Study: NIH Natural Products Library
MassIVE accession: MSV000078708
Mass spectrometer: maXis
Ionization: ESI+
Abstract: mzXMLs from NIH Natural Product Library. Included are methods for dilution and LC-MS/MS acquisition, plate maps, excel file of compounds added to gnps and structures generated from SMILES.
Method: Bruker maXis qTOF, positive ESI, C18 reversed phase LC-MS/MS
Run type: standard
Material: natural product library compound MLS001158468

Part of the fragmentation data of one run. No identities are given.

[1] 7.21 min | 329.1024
116.924; 33
134.940; 60
144.935; 69
150.954; 40
154.994; 34
159.008; 34
160.939; 38
162.937; 100
180.948; 93
181.947; 49
182.936; 39
184.944; 39
220.979; 73
230.997; 39

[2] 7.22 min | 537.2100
201.948; 53
216.982; 34
234.989; 38
246.835; 34
271.129; 35
362.757; 40
369.208; 100
382.099; 36
387.306; 38
462.845; 34
485.997; 43
494.776; 41
516.173; 40
530.923; 34

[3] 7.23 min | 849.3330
143.013; 3
310.958; 2
335.218; 7
337.115; 2
369.165; 2
391.788; 2
536.104; 2
537.394; 100
538.397; 37
539.395; 15
540.384; 3
540.422; 3

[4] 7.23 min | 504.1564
160.112; 71
162.133; 55
163.072; 62
163.138; 82
190.127; 51
197.084; 55
208.138; 87
218.118; 64
236.135; 60
250.167; 58
335.161; 74
463.196; 55
483.928; 64
502.317; 100

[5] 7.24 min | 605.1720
178.147; 21
195.005; 17
232.995; 31
239.099; 18
240.955; 22
270.163; 18
526.360; 24
537.090; 18
537.391; 100
538.400; 39
539.419; 20
543.374; 19
544.412; 21
603.415; 26

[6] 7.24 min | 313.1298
99.044; 100
115.096; 29
116.061; 26
127.037; 29
132.078; 33
143.999; 31
144.999; 9
161.976; 28
183.100; 21

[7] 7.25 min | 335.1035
103.010; 38
122.977; 59
135.884; 41
149.126; 41
165.201; 18
168.026; 45
216.982; 32
218.868; 40
222.986; 44
224.130; 52
240.262; 48
241.284; 100
332.318; 44
333.229; 27

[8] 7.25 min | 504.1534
162.128; 49
190.127; 31
218.119; 36
236.125; 48
254.136; 44
275.126; 29
331.172; 31
332.185; 40
335.209; 29
390.211; 40
407.247; 31
444.297; 100
490.042; 31
501.366; 46

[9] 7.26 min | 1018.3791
108.019; 7
208.120; 7
218.112; 7
219.118; 7
236.127; 7
442.295; 7
444.307; 9
445.334; 8
502.315; 17
502.398; 7
503.326; 11
504.329; 100
505.325; 45
660.918; 8

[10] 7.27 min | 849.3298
143.020; 20
226.069; 10
237.216; 15
303.243; 10
331.263; 10
337.111; 15
364.237; 11
371.885; 10
537.393; 100
538.388; 36
538.454; 10
538.463; 10
539.405; 17
722.656; 12

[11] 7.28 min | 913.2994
110.013; 6
156.141; 7
178.952; 7
205.128; 6
221.126; 6
236.964; 7
274.895; 7
399.129; 7
399.210; 100
400.211; 41
401.210; 20
402.210; 6
419.772; 6
537.395; 7

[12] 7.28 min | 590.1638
98.970; 56
136.081; 49
154.058; 55
186.045; 48
188.119; 49
189.136; 49
189.158; 60
219.159; 47
234.145; 100
244.136; 55
278.135; 52
281.150; 49
418.218; 73
530.342; 58

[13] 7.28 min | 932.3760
125.060; 7
326.908; 7
361.227; 9
415.188; 10
416.276; 8
417.271; 9
418.290; 100
418.353; 9
419.292; 32
420.299; 10
421.249; 13
537.391; 54
538.397; 33
539.382; 11

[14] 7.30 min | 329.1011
110.921; 43
118.920; 49
136.937; 55
144.930; 43
162.935; 90
164.934; 78
180.942; 100
182.947; 58
184.944; 42
217.994; 43
221.087; 51
223.000; 80
223.982; 51
234.962; 51

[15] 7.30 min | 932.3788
194.933; 17
213.091; 15
221.061; 16
243.948; 19
411.918; 16
416.279; 24
417.269; 27
418.291; 100
418.443; 15
419.297; 39
421.228; 34
537.396; 80
538.396; 31
875.699; 16

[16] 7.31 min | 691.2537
115.108; 60
173.075; 58
174.076; 60
181.147; 89
294.282; 75
295.161; 77
333.225; 85
372.173; 66
440.291; 80
532.372; 65
537.384; 100
537.409; 75
607.891; 72
629.406; 78

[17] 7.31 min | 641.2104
96.925; 49
124.058; 52
137.010; 77
153.001; 49
155.003; 53
159.976; 53
218.917; 47
236.153; 67
260.949; 54
283.265; 93
312.285; 48
353.207; 47
537.394; 82
606.889; 100

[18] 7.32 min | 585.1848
153.067; 34
169.193; 39
187.113; 42
226.219; 34
260.129; 100
282.276; 35
317.183; 39
334.196; 38
391.244; 43
507.271; 39
530.344; 39
582.301; 41
582.349; 36
582.910; 41

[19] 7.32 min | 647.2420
121.009; 100
122.010; 35
135.008; 29
142.983; 34
155.013; 30
171.012; 32
172.115; 38
470.670; 35
490.592; 43
491.134; 30
499.817; 29
561.396; 30
577.341; 31
606.896; 39

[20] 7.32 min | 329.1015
139.003; 52
144.065; 52
162.939; 100
166.003; 54
180.943; 54
181.054; 91
184.939; 49
188.952; 55
219.015; 49
230.991; 55
237.982; 59
245.009; 51
250.967; 65
279.048; 53

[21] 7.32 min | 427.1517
107.083; 70
111.041; 52
142.935; 60
156.987; 66
253.059; 78
264.831; 62
264.971; 34
269.085; 62
296.333; 86
311.291; 48
366.260; 10
371.152; 100
423.757; 94
424.261; 62

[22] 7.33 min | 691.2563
103.052; 40
157.099; 49
175.152; 39
192.065; 40
249.148; 38
277.150; 92
295.163; 35
537.400; 100
538.405; 56
570.399; 36
592.367; 41
605.421; 35
630.422; 35
689.431; 38

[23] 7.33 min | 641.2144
119.008; 76
121.015; 53
130.160; 63
137.004; 81
138.010; 68
139.008; 72
153.003; 72
255.229; 88
283.257; 100
283.278; 59
311.294; 53
357.116; 71
391.306; 64
582.248; 52

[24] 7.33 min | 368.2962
173.093; 66
190.125; 64
268.259; 80
268.970; 75
324.333; 100
325.172; 61

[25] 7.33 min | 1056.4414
537.394; 86
538.396; 100
539.395; 35
540.396; 10

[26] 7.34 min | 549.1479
128.157; 77
142.009; 77
147.079; 86
154.043; 75
167.084; 100
225.072; 77
236.116; 70
258.134; 72
320.189; 68
437.210; 93
503.401; 74
514.365; 70
546.384; 81
547.381; 89

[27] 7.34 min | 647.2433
121.011; 82
138.029; 91
147.120; 89
155.018; 71
184.884; 87
329.168; 76
392.284; 73
538.428; 75
543.367; 73
559.147; 100
564.865; 76
627.030; 71
629.739; 75
645.383; 71

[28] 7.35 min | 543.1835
120.992; 35
167.025; 51
179.067; 34
180.941; 34
182.936; 45
190.938; 37
328.800; 40
329.116; 37
333.116; 36
375.721; 35
434.239; 41
539.373; 46
540.386; 100
541.403; 87

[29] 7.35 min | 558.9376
203.012; 65
216.949; 100
225.883; 67
227.043; 63
242.840; 63
245.798; 63
254.194; 54
263.153; 61
269.856; 50
340.766; 93
455.326; 61
504.880; 52
515.304; 50
519.065; 74

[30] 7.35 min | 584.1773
144.072; 73
184.230; 94
184.891; 76
214.121; 73
252.869; 73
260.136; 71
274.139; 73
313.299; 67
317.176; 74
325.018; 70
335.220; 59
421.244; 100
421.296; 82
581.366; 56
